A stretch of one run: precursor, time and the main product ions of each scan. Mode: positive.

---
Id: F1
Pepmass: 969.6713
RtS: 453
mz: [523.361, 965.717, 966.719, 969.670]
ab: [0.01, 0.02, 0.01, 1.00]

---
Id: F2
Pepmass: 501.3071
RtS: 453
mz: [138.032, 147.038, 160.045, 182.058, 204.070, 205.011, 226.085, 245.137, 249.040, 313.272, 337.097, 389.180, 483.367, 501.307]
ab: [0.12, 0.14, 0.17, 0.15, 0.13, 0.07, 0.08, 0.07, 0.11, 0.12, 0.10, 0.09, 0.07, 1.00]

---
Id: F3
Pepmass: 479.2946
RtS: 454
mz: [89.060, 138.033, 147.037, 160.045, 182.059, 204.072, 205.016, 226.085, 249.041, 293.066, 337.092, 367.169, 367.667, 479.295]
ab: [0.08, 0.12, 0.19, 0.16, 0.19, 0.11, 0.07, 0.10, 0.08, 0.05, 0.06, 0.11, 0.06, 1.00]

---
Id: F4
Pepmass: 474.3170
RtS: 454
mz: [89.058, 133.087, 144.078, 147.036, 188.101, 260.140, 351.199, 427.361, 463.322, 471.305, 471.357, 471.807, 472.314, 474.317]
ab: [0.02, 0.03, 0.01, 0.01, 0.01, 0.01, 0.03, 0.01, 0.02, 0.03, 0.01, 0.02, 0.01, 1.00]

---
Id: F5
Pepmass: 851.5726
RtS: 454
mz: [117.091, 133.087, 184.072, 708.436, 793.566, 794.569, 795.575, 830.629, 847.533, 847.585, 847.619, 848.560, 849.603, 851.572]
ab: [0.01, 0.01, 0.01, 0.01, 0.09, 0.04, 0.01, 0.01, 0.01, 0.01, 0.02, 0.01, 0.01, 1.00]

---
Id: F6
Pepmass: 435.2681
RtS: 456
mz: [138.032, 147.036, 160.045, 182.058, 204.071, 205.014, 226.084, 249.045, 293.066, 323.143, 337.096, 381.123, 425.145, 435.268]
ab: [0.04, 0.04, 0.12, 0.10, 0.09, 0.09, 0.08, 0.06, 0.06, 0.22, 0.04, 0.04, 0.04, 1.00]

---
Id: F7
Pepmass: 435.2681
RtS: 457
mz: [138.031, 147.038, 160.045, 182.060, 204.072, 205.014, 226.085, 235.089, 249.040, 293.065, 323.143, 337.090, 425.144, 435.268]
ab: [0.05, 0.14, 0.16, 0.12, 0.10, 0.09, 0.08, 0.04, 0.09, 0.09, 0.23, 0.06, 0.05, 1.00]

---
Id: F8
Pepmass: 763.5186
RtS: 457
mz: [89.057, 117.092, 133.087, 204.153, 221.143, 491.285, 705.511, 706.517, 707.520, 759.487, 760.493, 761.498, 761.561, 763.518]
ab: [0.01, 0.02, 0.01, 0.01, 0.01, 0.01, 0.11, 0.05, 0.02, 0.01, 0.01, 0.01, 0.01, 1.00]

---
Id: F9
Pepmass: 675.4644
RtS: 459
mz: [115.074, 117.091, 260.135, 289.156, 305.108, 617.458, 618.464, 619.464, 671.455, 671.953, 672.462, 672.943, 673.468, 675.465]
ab: [0.01, 0.01, 0.01, 0.01, 0.01, 0.12, 0.04, 0.01, 0.03, 0.07, 0.02, 0.01, 0.01, 1.00]

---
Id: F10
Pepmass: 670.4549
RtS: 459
mz: [115.075, 117.090, 137.106, 175.134, 186.124, 215.143, 233.174, 273.187, 302.206, 331.229, 617.460, 667.982, 668.477, 670.455]
ab: [0.02, 0.03, 0.02, 0.03, 0.02, 0.02, 0.02, 0.02, 0.02, 0.02, 0.03, 0.03, 0.02, 1.00]

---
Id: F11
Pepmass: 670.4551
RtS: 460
mz: [117.090, 175.132, 186.125, 215.146, 233.176, 244.164, 273.189, 302.207, 505.334, 564.375, 617.458, 667.975, 668.481, 670.456]
ab: [0.02, 0.02, 0.02, 0.03, 0.02, 0.03, 0.02, 0.02, 0.02, 0.01, 0.02, 0.02, 0.04, 1.00]

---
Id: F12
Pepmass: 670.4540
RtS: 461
mz: [115.075, 117.090, 175.132, 186.124, 215.145, 244.165, 273.186, 302.209, 447.295, 505.330, 667.446, 667.974, 668.473, 670.455]
ab: [0.02, 0.03, 0.02, 0.03, 0.03, 0.02, 0.01, 0.02, 0.02, 0.01, 0.02, 0.02, 0.03, 1.00]

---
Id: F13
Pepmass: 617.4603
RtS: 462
mz: [540.005, 617.460]
ab: [0.01, 1.00]

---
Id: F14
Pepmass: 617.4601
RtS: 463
mz: [540.007, 617.461]
ab: [0.01, 1.00]

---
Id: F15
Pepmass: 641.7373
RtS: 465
mz: [89.059, 133.085, 138.032, 166.089, 188.105, 205.016, 377.214, 605.367, 606.379, 634.403, 639.390, 639.755, 640.081, 641.737]
ab: [0.07, 0.07, 0.04, 0.04, 0.04, 0.03, 0.03, 0.07, 0.06, 0.06, 0.04, 0.15, 0.16, 1.00]

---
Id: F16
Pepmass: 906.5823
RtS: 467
mz: [89.059, 117.089, 133.085, 144.076, 177.112, 204.071, 873.571, 895.584, 902.623, 903.590, 904.103, 904.607, 904.692, 906.583]
ab: [0.02, 0.01, 0.02, 0.01, 0.01, 0.01, 0.01, 0.01, 0.01, 0.02, 0.18, 0.14, 0.01, 1.00]

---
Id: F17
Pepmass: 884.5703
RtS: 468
mz: [89.058, 133.084, 177.113, 182.057, 188.104, 204.080, 851.558, 873.578, 880.604, 881.556, 881.594, 882.091, 882.593, 884.569]
ab: [0.01, 0.01, 0.01, 0.01, 0.01, 0.01, 0.01, 0.01, 0.02, 0.01, 0.01, 0.13, 0.17, 1.00]

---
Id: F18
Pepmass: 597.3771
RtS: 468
mz: [89.059, 133.087, 144.078, 166.088, 177.111, 182.057, 188.106, 249.041, 309.173, 590.051, 590.384, 595.371, 595.726, 597.376]
ab: [0.11, 0.07, 0.03, 0.03, 0.04, 0.03, 0.04, 0.03, 0.03, 0.03, 0.04, 0.03, 0.07, 1.00]

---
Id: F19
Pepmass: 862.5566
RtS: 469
mz: [89.059, 117.090, 133.085, 144.077, 177.113, 221.139, 829.551, 851.562, 852.060, 852.570, 859.552, 860.081, 860.580, 862.556]
ab: [0.02, 0.01, 0.01, 0.01, 0.02, 0.01, 0.01, 0.01, 0.01, 0.01, 0.01, 0.13, 0.19, 1.00]

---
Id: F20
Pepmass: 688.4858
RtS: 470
mz: [117.090, 157.102, 175.132, 186.124, 215.146, 233.175, 244.165, 273.187, 302.207, 389.251, 447.295, 505.336, 563.378, 621.420]
ab: [0.86, 0.48, 0.37, 1.00, 0.96, 0.36, 0.68, 0.61, 0.39, 0.50, 0.58, 0.56, 0.49, 0.43]

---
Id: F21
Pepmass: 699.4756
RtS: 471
mz: [117.089, 175.133, 186.124, 215.146, 233.174, 244.166, 273.186, 331.224, 556.668, 679.463, 688.479, 696.993, 697.504, 699.476]
ab: [0.03, 0.02, 0.02, 0.02, 0.01, 0.01, 0.02, 0.02, 0.01, 0.01, 0.01, 0.03, 0.04, 1.00]

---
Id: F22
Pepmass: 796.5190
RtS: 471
mz: [89.059, 117.090, 133.085, 144.078, 175.132, 177.111, 785.530, 786.022, 786.520, 792.558, 793.547, 794.038, 794.539, 796.517]
ab: [0.03, 0.01, 0.02, 0.01, 0.01, 0.01, 0.01, 0.01, 0.01, 0.02, 0.01, 0.15, 0.29, 1.00]

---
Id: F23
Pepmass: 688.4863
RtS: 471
mz: [117.090, 157.104, 175.133, 186.124, 215.146, 233.175, 244.165, 273.188, 302.208, 389.249, 447.294, 505.335, 621.413, 679.461]
ab: [0.72, 0.34, 0.44, 1.00, 0.82, 0.35, 0.75, 0.66, 0.31, 0.41, 0.51, 0.55, 0.44, 0.38]

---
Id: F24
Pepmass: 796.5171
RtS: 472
mz: [89.060, 117.090, 133.085, 177.112, 221.137, 764.015, 764.518, 785.523, 786.029, 792.557, 793.553, 794.038, 794.538, 796.516]
ab: [0.01, 0.01, 0.01, 0.01, 0.01, 0.01, 0.01, 0.01, 0.01, 0.03, 0.02, 0.19, 0.30, 1.00]

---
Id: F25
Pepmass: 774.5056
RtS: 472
mz: [89.059, 117.091, 133.085, 177.112, 221.139, 233.175, 243.150, 265.162, 763.515, 764.015, 771.505, 772.025, 772.526, 774.503]
ab: [0.02, 0.01, 0.02, 0.02, 0.01, 0.01, 0.01, 0.01, 0.01, 0.01, 0.01, 0.15, 0.29, 1.00]

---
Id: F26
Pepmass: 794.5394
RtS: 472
mz: [89.058, 133.087, 177.113, 221.138, 763.513, 764.015, 775.452, 786.031, 790.476, 790.974, 791.550, 792.062, 792.557, 794.539]
ab: [0.08, 0.06, 0.06, 0.04, 0.04, 0.04, 0.03, 0.04, 0.07, 0.09, 0.71, 0.07, 0.37, 1.00]

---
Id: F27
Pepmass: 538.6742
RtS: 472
mz: [85.100, 89.059, 133.086, 138.032, 144.078, 147.037, 166.089, 182.059, 188.102, 204.074, 205.015, 447.254, 536.685, 538.675]
ab: [0.04, 0.07, 0.07, 0.04, 0.04, 0.05, 0.04, 0.04, 0.04, 0.03, 0.04, 0.03, 0.03, 1.00]

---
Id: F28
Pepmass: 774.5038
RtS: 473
mz: [89.059, 117.090, 133.085, 175.133, 177.112, 221.139, 265.164, 763.510, 764.011, 770.553, 771.507, 772.026, 772.526, 774.503]
ab: [0.02, 0.01, 0.02, 0.01, 0.01, 0.01, 0.01, 0.01, 0.02, 0.01, 0.01, 0.20, 0.31, 1.00]

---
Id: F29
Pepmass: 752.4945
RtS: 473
mz: [89.059, 117.090, 133.085, 175.133, 177.111, 199.125, 221.140, 233.174, 243.154, 748.529, 749.528, 750.010, 750.512, 752.490]
ab: [0.05, 0.02, 0.05, 0.02, 0.04, 0.01, 0.02, 0.02, 0.02, 0.03, 0.02, 0.14, 0.26, 1.00]

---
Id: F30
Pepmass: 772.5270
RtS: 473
mz: [89.058, 117.091, 133.086, 144.075, 177.114, 741.503, 763.514, 768.459, 768.963, 769.458, 769.547, 770.049, 770.547, 772.525]
ab: [0.06, 0.03, 0.06, 0.03, 0.04, 0.03, 0.04, 0.03, 0.04, 0.04, 0.04, 0.05, 0.05, 1.00]

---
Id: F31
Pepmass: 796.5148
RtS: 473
mz: [89.057, 117.091, 133.085, 177.111, 763.512, 764.012, 769.961, 785.529, 792.555, 793.068, 793.532, 794.039, 794.537, 796.517]
ab: [0.01, 0.01, 0.02, 0.02, 0.02, 0.02, 0.02, 0.02, 0.04, 0.01, 0.04, 0.16, 0.39, 1.00]

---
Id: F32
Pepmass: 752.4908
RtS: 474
mz: [89.059, 117.091, 133.085, 175.132, 177.111, 221.139, 233.175, 741.500, 741.998, 748.526, 749.525, 750.011, 750.513, 752.490]
ab: [0.02, 0.01, 0.02, 0.01, 0.02, 0.01, 0.01, 0.02, 0.02, 0.01, 0.01, 0.18, 0.25, 1.00]

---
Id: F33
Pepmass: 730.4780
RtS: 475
mz: [89.059, 117.090, 133.085, 175.133, 177.111, 199.124, 221.138, 233.176, 243.152, 719.485, 719.984, 727.999, 728.499, 730.477]
ab: [0.02, 0.02, 0.02, 0.01, 0.02, 0.01, 0.01, 0.01, 0.01, 0.02, 0.01, 0.16, 0.14, 1.00]

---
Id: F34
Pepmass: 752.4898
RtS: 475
mz: [89.059, 117.090, 133.085, 175.132, 177.112, 719.490, 719.992, 741.505, 742.004, 748.526, 749.495, 750.011, 750.512, 752.490]
ab: [0.02, 0.02, 0.02, 0.02, 0.01, 0.02, 0.01, 0.02, 0.02, 0.02, 0.01, 0.16, 0.42, 1.00]

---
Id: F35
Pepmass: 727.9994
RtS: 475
mz: [89.059, 117.090, 133.086, 175.132, 177.111, 221.140, 233.175, 719.486, 719.986, 724.433, 724.934, 725.522, 726.020, 727.998]
ab: [0.19, 0.14, 0.22, 0.16, 0.17, 0.07, 0.12, 0.11, 0.10, 0.07, 0.09, 0.07, 0.10, 1.00]

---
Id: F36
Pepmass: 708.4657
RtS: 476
mz: [89.059, 117.090, 133.085, 177.112, 199.126, 221.139, 243.152, 265.165, 697.471, 697.975, 705.457, 705.986, 706.487, 708.463]
ab: [0.02, 0.01, 0.03, 0.03, 0.01, 0.02, 0.01, 0.01, 0.02, 0.02, 0.01, 0.15, 0.13, 1.00]

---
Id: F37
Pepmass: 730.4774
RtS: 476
mz: [89.059, 108.085, 117.090, 133.085, 137.105, 175.133, 177.113, 233.176, 697.473, 719.483, 719.987, 727.998, 728.499, 730.477]
ab: [0.02, 0.01, 0.02, 0.01, 0.01, 0.02, 0.02, 0.02, 0.01, 0.02, 0.02, 0.15, 0.19, 1.00]

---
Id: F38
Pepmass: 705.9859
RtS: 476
mz: [89.059, 117.089, 133.085, 177.112, 221.137, 243.152, 265.163, 341.341, 697.470, 697.976, 698.479, 703.498, 704.009, 705.985]
ab: [0.22, 0.06, 0.20, 0.20, 0.11, 0.05, 0.06, 0.06, 0.13, 0.12, 0.06, 0.52, 0.05, 1.00]

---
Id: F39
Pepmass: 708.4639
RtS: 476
mz: [89.059, 117.090, 133.085, 175.133, 177.112, 221.139, 233.175, 697.473, 697.974, 698.477, 705.455, 705.986, 706.488, 708.464]
ab: [0.01, 0.01, 0.02, 0.01, 0.01, 0.01, 0.01, 0.02, 0.02, 0.01, 0.01, 0.16, 0.13, 1.00]

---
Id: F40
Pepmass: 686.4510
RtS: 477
mz: [89.059, 117.089, 133.085, 177.112, 185.116, 199.125, 221.139, 243.154, 675.460, 675.962, 676.461, 683.973, 684.474, 686.451]
ab: [0.02, 0.01, 0.02, 0.02, 0.01, 0.01, 0.01, 0.01, 0.03, 0.03, 0.01, 0.16, 0.12, 1.00]

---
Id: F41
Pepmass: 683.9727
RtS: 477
mz: [89.059, 133.085, 144.075, 177.111, 221.138, 333.189, 549.322, 675.458, 675.962, 676.466, 680.407, 681.496, 681.989, 683.973]
ab: [0.20, 0.24, 0.05, 0.18, 0.08, 0.05, 0.06, 0.20, 0.10, 0.07, 0.08, 0.06, 0.06, 1.00]

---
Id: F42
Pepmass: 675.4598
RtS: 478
mz: [89.059, 133.085, 144.076, 166.090, 177.113, 188.104, 210.116, 232.128, 358.274, 549.319, 671.929, 672.428, 672.927, 675.463]
ab: [1.00, 1.00, 0.37, 0.52, 0.64, 0.43, 0.35, 0.40, 0.36, 0.36, 0.94, 0.93, 0.77, 0.60]

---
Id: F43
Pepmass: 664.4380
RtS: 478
mz: [89.058, 117.091, 133.085, 177.112, 199.125, 221.139, 232.129, 243.152, 653.446, 653.948, 654.449, 661.960, 662.461, 664.438]
ab: [0.02, 0.01, 0.02, 0.03, 0.01, 0.01, 0.01, 0.01, 0.02, 0.02, 0.01, 0.13, 0.10, 1.00]

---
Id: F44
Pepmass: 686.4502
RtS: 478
mz: [89.058, 133.086, 144.075, 177.113, 221.139, 243.155, 653.442, 653.948, 675.461, 675.966, 676.472, 683.972, 684.471, 686.450]
ab: [0.02, 0.02, 0.01, 0.02, 0.01, 0.01, 0.01, 0.01, 0.02, 0.02, 0.01, 0.11, 0.11, 1.00]

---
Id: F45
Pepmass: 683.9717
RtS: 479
mz: [89.059, 117.091, 133.085, 177.111, 221.138, 658.390, 658.890, 659.399, 675.457, 680.404, 680.910, 681.415, 681.496, 683.974]
ab: [0.27, 0.14, 0.27, 0.15, 0.16, 0.24, 0.20, 0.20, 0.16, 0.14, 0.26, 0.19, 0.16, 1.00]

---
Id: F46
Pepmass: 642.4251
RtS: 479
mz: [89.059, 133.085, 155.099, 177.111, 199.124, 221.138, 243.152, 505.291, 631.433, 631.936, 632.438, 639.947, 640.448, 642.425]
ab: [0.03, 0.03, 0.01, 0.03, 0.01, 0.02, 0.01, 0.01, 0.04, 0.02, 0.01, 0.11, 0.08, 1.00]

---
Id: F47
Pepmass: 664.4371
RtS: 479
mz: [89.058, 117.088, 133.085, 144.077, 177.110, 210.116, 221.137, 631.434, 653.447, 653.947, 654.454, 661.959, 662.461, 664.437]
ab: [0.02, 0.01, 0.02, 0.01, 0.01, 0.01, 0.01, 0.01, 0.02, 0.02, 0.01, 0.10, 0.07, 1.00]

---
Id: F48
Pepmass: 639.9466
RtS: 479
mz: [89.059, 117.089, 133.085, 144.075, 155.100, 177.110, 188.103, 210.117, 221.139, 505.292, 631.436, 631.934, 632.432, 639.946]
ab: [0.21, 0.06, 0.22, 0.06, 0.05, 0.18, 0.05, 0.05, 0.11, 0.05, 0.27, 0.27, 0.07, 1.00]

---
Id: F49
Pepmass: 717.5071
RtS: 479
mz: [99.080, 117.090, 175.134, 186.123, 215.145, 244.165, 273.187, 302.207, 389.252, 447.293, 505.336, 563.380, 621.417, 679.461]
ab: [0.35, 0.46, 0.35, 1.00, 0.66, 0.67, 0.35, 0.33, 0.36, 0.34, 0.42, 0.36, 0.32, 0.35]

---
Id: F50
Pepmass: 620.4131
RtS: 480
mz: [89.059, 133.085, 177.111, 199.126, 221.139, 265.165, 331.955, 540.005, 558.016, 609.422, 609.924, 617.933, 618.435, 620.411]
ab: [0.03, 0.04, 0.03, 0.01, 0.02, 0.01, 0.01, 0.03, 0.01, 0.02, 0.02, 0.07, 0.05, 1.00]

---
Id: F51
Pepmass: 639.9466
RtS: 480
mz: [89.059, 133.084, 177.114, 232.126, 254.142, 276.154, 609.422, 609.924, 631.435, 631.935, 632.438, 636.377, 636.886, 639.945]
ab: [0.21, 0.23, 0.20, 0.09, 0.09, 0.10, 0.16, 0.08, 0.21, 0.26, 0.10, 0.08, 0.10, 1.00]

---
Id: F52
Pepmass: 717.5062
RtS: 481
mz: [117.090, 175.132, 186.124, 215.145, 233.174, 244.166, 273.186, 302.208, 389.251, 447.293, 505.336, 563.378, 621.418, 679.460]
ab: [0.64, 0.44, 1.00, 0.69, 0.33, 0.59, 0.64, 0.43, 0.38, 0.53, 0.58, 0.41, 0.37, 0.36]

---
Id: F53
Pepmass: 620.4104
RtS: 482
mz: [89.058, 133.084, 331.954, 393.972, 455.986, 475.993, 477.988, 540.006, 558.019, 609.423, 609.918, 617.933, 618.435, 620.411]
ab: [0.02, 0.02, 0.02, 0.02, 0.02, 0.02, 0.03, 0.07, 0.02, 0.02, 0.02, 0.06, 0.05, 1.00]

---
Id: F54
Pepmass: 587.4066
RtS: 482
mz: [89.058, 133.085, 144.077, 166.090, 177.113, 188.103, 210.117, 232.130, 254.141, 336.256, 583.875, 584.373, 584.878, 587.410]
ab: [1.00, 0.72, 0.23, 0.36, 0.35, 0.44, 0.45, 0.44, 0.43, 0.28, 0.31, 0.42, 0.27, 0.39]

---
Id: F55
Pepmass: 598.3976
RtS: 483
mz: [89.058, 133.086, 177.112, 188.102, 232.130, 254.142, 461.264, 565.396, 587.410, 587.910, 588.411, 595.920, 596.423, 598.399]
ab: [0.02, 0.02, 0.02, 0.01, 0.01, 0.01, 0.01, 0.01, 0.03, 0.02, 0.01, 0.05, 0.04, 1.00]

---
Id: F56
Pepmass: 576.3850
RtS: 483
mz: [89.059, 133.085, 166.090, 177.112, 188.102, 210.116, 221.140, 439.253, 565.393, 565.894, 566.396, 573.907, 574.407, 576.385]
ab: [0.02, 0.02, 0.01, 0.01, 0.01, 0.01, 0.01, 0.01, 0.03, 0.03, 0.01, 0.04, 0.03, 1.00]

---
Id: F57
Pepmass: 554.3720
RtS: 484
mz: [89.058, 133.085, 166.089, 177.112, 188.103, 210.116, 221.138, 254.144, 417.239, 543.382, 543.884, 551.892, 552.395, 554.372]
ab: [0.02, 0.03, 0.01, 0.02, 0.01, 0.01, 0.01, 0.01, 0.01, 0.03, 0.03, 0.03, 0.02, 1.00]

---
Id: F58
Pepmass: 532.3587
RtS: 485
mz: [89.059, 133.086, 155.098, 166.090, 177.111, 188.103, 210.117, 221.138, 395.225, 521.367, 521.871, 529.877, 530.381, 532.359]
ab: [0.03, 0.03, 0.01, 0.01, 0.03, 0.02, 0.01, 0.01, 0.02, 0.03, 0.02, 0.02, 0.01, 1.00]

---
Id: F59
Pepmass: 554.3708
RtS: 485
mz: [89.059, 133.085, 166.090, 177.110, 188.104, 221.140, 232.129, 254.143, 417.239, 543.385, 543.884, 551.894, 552.398, 554.371]
ab: [0.02, 0.03, 0.01, 0.02, 0.02, 0.01, 0.01, 0.01, 0.02, 0.03, 0.02, 0.02, 0.02, 1.00]

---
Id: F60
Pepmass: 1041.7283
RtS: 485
mz: [1037.778, 1038.784, 1041.729]
ab: [0.02, 0.01, 1.00]
